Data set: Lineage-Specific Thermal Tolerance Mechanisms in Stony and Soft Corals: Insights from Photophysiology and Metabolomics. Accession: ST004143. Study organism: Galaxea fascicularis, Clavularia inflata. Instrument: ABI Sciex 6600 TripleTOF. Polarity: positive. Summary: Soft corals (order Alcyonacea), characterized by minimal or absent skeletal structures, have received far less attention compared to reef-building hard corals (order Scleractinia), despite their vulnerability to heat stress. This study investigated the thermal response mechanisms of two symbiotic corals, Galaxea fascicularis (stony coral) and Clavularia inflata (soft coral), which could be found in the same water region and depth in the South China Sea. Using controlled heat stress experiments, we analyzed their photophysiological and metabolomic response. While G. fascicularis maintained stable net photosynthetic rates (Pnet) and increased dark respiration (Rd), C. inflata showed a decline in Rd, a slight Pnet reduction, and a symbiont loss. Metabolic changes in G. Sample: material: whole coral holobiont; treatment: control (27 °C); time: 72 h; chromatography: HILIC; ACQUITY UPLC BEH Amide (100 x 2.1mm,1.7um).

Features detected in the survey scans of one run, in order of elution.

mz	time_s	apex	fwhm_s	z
178.134	182	7.3e6	3	-
338.050	182	2.3e6	16	-
555.056	182	2.2e6	7	-
874.073	182	1.9e6	6	1
544.341	182	1.5e6	5	-
106.073	182	1.3e6	5	-
115.050	182	1.3e6	107	-
551.062	182	1.3e6	18	-
239.187	183	1.5e7	3	-
550.374	183	3.4e6	3	-
188.128	183	2.8e6	3	-
344.279	183	2.0e6	3	-
98.984	183	1.3e6	5	-
536.358	183	1.3e7	3	1
466.352	183	1.0e7	3	1
464.337	183	8.9e6	3	1
102.128	183	2.6e6	4	-
516.390	183	2.3e6	3	-
552.060	183	1.5e6	17	-
709.073	183	1.0e6	3	-
426.322	184	1.4e6	5	-
480.345	185	1.5e7	3	1
335.183	185	6.8e6	3	-
342.264	185	1.5e6	3	-
315.119	185	7.0e6	4	1
504.389	185	2.0e6	3	1
283.092	185	1.9e6	4	-
462.321	185	1.2e6	5	-
294.315	186	5.0e6	3	1
493.237	186	4.9e6	3	1
514.374	186	2.4e6	3	-
553.258	186	1.7e6	5	-
312.326	186	1.7e6	3	-
467.313	186	1.5e6	13	-
298.188	186	1.4e6	7	-
475.227	186	1.4e6	3	-
488.312	187	8.7e6	3	1
524.276	187	3.6e6	3	1
444.369	187	2.7e6	6	-
504.276	187	2.3e6	4	-
448.319	187	1.6e6	3	-
240.035	187	1.3e6	3	-
510.295	187	1.2e6	3	-
121.040	187	1.2e6	3	-
464.314	187	1.1e6	3	-
167.082	187	1.1e6	11	-
392.292	187	1.1e6	3	-
510.343	187	9.0e6	3	1
363.140	187	7.8e6	7	1
502.293	187	5.2e6	3	1
144.982	187	4.1e6	26	-
182.031	187	3.8e6	3	-
361.273	187	3.1e6	3	-
129.066	187	2.5e6	13	-
512.359	187	2.2e6	3	-
146.980	187	2.2e6	23	-
101.035	187	2.0e6	119	-
186.077	187	1.6e6	47	-
340.248	187	1.3e6	3	-
800.604	187	1.3e6	11	-
252.904	187	1.1e6	3	-
135.092	187	1.0e6	31	-
146.071	187	1.0e6	67	-
452.314	188	1.4e7	3	1
268.104	188	7.0e6	7	1
270.156	188	3.2e6	3	-
348.287	188	2.0e6	3	-
442.353	188	1.7e6	4	-
305.719	188	1.3e6	3	-
159.017	188	1.1e6	7	-
576.353	189	9.7e6	5	1
275.074	189	2.1e6	3	-
200.093	189	1.7e6	48	-
137.082	189	1.7e6	101	-
185.082	189	1.6e6	78	-
172.087	189	1.5e6	82	-
165.113	189	1.3e6	58	-
127.073	189	1.2e6	56	-
186.103	189	1.2e6	68	-
166.072	189	1.2e6	9	-
164.082	189	1.0e6	87	-
244.118	189	1.0e6	16	-
226.108	189	2.9e6	30	-
450.199	189	2.3e6	4	-
187.098	189	2.0e6	62	-
438.298	189	1.9e6	3	-
188.093	189	1.6e6	49	-
199.098	189	1.5e6	48	-
573.212	189	1.5e6	4	-
174.077	189	1.5e6	83	-
158.071	189	1.3e6	58	-
230.140	189	1.1e6	48	-
81.045	189	1.1e6	68	-
538.423	190	6.4e6	3	1
365.302	190	4.6e6	4	-
361.161	190	3.9e6	11	1
438.321	190	1.3e6	5	-
180.150	190	1.3e6	4	-
214.109	190	1.3e6	60	-
467.225	190	1.2e6	6	-
440.337	190	1.1e6	3	-
212.093	190	1.1e6	46	-
321.167	191	1.1e7	3	-
610.432	191	8.4e6	4	1
316.248	191	6.5e6	3	-
462.342	191	2.1e6	3	-
430.353	191	2.0e6	5	-
482.345	191	1.3e6	3	-
532.509	191	1.0e6	3	-
480.331	191	3.3e6	3	1
382.281	191	2.4e6	4	-
552.278	191	2.2e6	3	-
123.040	191	1.8e6	5	-
301.042	191	1.8e6	3	-
560.359	191	1.3e6	8	-
592.349	191	1.3e6	3	-
657.533	191	1.3e6	3	-
241.154	191	1.1e6	3	-
518.493	192	1.3e7	3	1
643.518	192	1.3e7	3	1
182.140	192	1.1e7	3	-
592.382	192	7.3e6	3	1
625.507	192	3.1e6	3	1
600.410	192	3.1e6	3	-
216.123	192	3.0e6	3	-
608.361	192	2.8e6	3	-
500.483	192	2.7e6	3	1
535.240	192	1.9e6	4	-
166.097	192	1.0e6	38	-
428.337	193	8.6e6	3	1
314.232	193	4.5e6	3	-
330.166	193	2.4e6	5	-
198.124	193	2.2e6	4	-
588.374	193	2.1e6	3	-
478.366	193	1.8e6	3	-
610.360	193	1.6e6	3	-
543.201	193	1.6e6	3	-
548.348	193	1.6e6	3	-
695.325	193	1.5e6	7	-
504.478	193	1.5e6	3	-
201.113	193	1.2e6	68	-
151.098	193	1.2e6	93	-
396.275	193	1.1e6	7	-
416.337	193	7.8e6	5	1
549.219	193	7.7e6	13	1
804.330	193	6.4e6	15	1
790.314	193	6.3e6	17	1
104.107	193	5.9e6	15	-
384.177	193	4.3e6	5	-
126.066	193	2.6e6	9	-
633.240	193	2.6e6	12	1
415.157	193	2.4e6	5	-
674.268	193	2.3e6	12	-
410.232	193	2.2e6	3	-
687.248	193	2.2e6	30	1
174.124	193	2.1e6	3	-
156.150	193	2.0e6	14	-
647.257	193	2.0e6	19	-
447.198	193	1.9e6	10	-
417.173	193	1.8e6	5	-
701.264	193	1.8e6	41	-
432.198	193	1.7e6	6	-
629.502	193	1.7e6	3	-
414.187	193	1.7e6	11	-
213.113	193	1.6e6	42	-
189.113	193	1.6e6	50	-
398.164	193	1.6e6	6	-
525.219	193	1.5e6	9	-
526.202	193	1.5e6	12	-
660.252	193	1.4e6	13	-
180.102	193	1.4e6	4	-
535.281	193	1.3e6	6	-
811.324	193	1.3e6	15	-
73.919	193	1.2e6	13	-
635.256	193	1.2e6	17	-
509.196	193	1.2e6	12	-
557.245	193	1.1e6	9	-
97.040	193	1.0e6	46	-
779.298	193	1.0e6	17	-
582.400	194	6.6e6	5	1
628.442	194	5.4e6	4	1
508.377	194	3.9e6	4	1
518.359	194	2.9e6	3	-
412.306	194	2.7e6	5	1
502.294	194	2.4e6	3	-
464.351	194	1.3e6	3	-
203.103	194	1.3e6	9	-
164.118	194	1.2e6	68	-
178.109	194	1.1e6	69	-
290.123	194	1.1e6	14	-
139.098	194	1.1e6	80	-
209.151	195	1.3e7	3	-
414.322	195	3.8e6	4	1
254.161	195	2.2e6	5	-
101.107	195	1.4e6	15	-
450.334	195	1.5e7	3	1
432.324	195	5.7e6	3	1
242.161	195	3.7e6	3	-
194.118	195	2.6e6	4	-
100.112	196	1.3e7	6	1
